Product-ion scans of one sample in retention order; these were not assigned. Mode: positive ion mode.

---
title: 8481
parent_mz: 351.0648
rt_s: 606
mzs: [333.191,59.063,309.143,101.075,148.085,244.048,258.007,259.099,260.120,282.836]
intensities: [100.0,76.2,76.2,50.0,50.0,50.0,50.0,50.0,50.0,50.0]

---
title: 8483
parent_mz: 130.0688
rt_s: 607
mzs: [130.069,103.057,84.047,77.040,70.068,56.050,41.040,128.051,44.052,43.018]
intensities: [100.0,35.4,25.4,15.6,11.6,11.2,9.9,6.4,5.0,4.8]

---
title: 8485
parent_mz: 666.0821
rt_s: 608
mzs: [666.083,652.849,89.061,653.844,136.072,397.916,525.915,526.099,544.095,565.913]
intensities: [100.0,49.2,21.5,21.5,16.9,16.9,16.9,16.9,16.9,16.9]

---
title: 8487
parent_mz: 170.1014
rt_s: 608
mzs: [93.058,92.051,124.090,96.047,65.042,83.064,97.077,153.077,43.018,57.073]
intensities: [100.0,41.4,11.2,8.9,6.3,6.3,6.3,6.3,4.7,4.7]

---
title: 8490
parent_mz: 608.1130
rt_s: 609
mzs: [204.092,186.081,138.056,562.908,144.066,563.909,168.068,96.048,136.980,340.939]
intensities: [100.0,31.5,26.0,18.5,15.1,13.0,12.3,7.5,7.5,7.5]

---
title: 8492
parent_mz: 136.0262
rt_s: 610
mzs: [119.038,136.024,109.013,92.025,65.041,77.041,94.044,91.056,67.031,93.062]
intensities: [100.0,85.6,67.3,19.4,17.0,12.6,12.1,11.3,9.3,4.3]

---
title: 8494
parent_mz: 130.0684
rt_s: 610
mzs: [130.069,103.057,77.041,84.047,56.050,41.038,70.067,53.040,128.053,43.018]
intensities: [100.0,32.3,19.2,13.5,12.8,7.6,7.5,3.3,3.1,1.6]

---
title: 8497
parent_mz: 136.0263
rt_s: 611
mzs: [119.039,136.026,109.014,77.041,92.026,67.030,65.041,94.041,91.057,93.059]
intensities: [100.0,99.7,68.3,17.8,17.1,10.4,9.5,7.9,6.6,3.8]

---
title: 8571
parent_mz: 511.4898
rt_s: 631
mzs: [71.084,129.061,404.880,422.905,57.070,145.104,477.233,103.138,103.890,109.019]
intensities: [100.0,100.0,100.0,77.8,61.1,61.1,61.1,38.9,38.9,38.9]

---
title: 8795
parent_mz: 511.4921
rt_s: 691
mzs: [85.102,129.061,113.134,57.070,71.088,111.047,494.105,74.994,77.094,84.022]
intensities: [100.0,75.0,58.3,45.8,45.8,45.8,45.8,29.2,29.2,29.2]

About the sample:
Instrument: ABI Sciex 6600 TripleTOF
Study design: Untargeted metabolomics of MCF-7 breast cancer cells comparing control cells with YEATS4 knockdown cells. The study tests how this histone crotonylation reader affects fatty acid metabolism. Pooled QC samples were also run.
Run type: pooled QC
Run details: sample source: MCF-7 cell; treatment: quality control; material: Breast cancer cells
Title: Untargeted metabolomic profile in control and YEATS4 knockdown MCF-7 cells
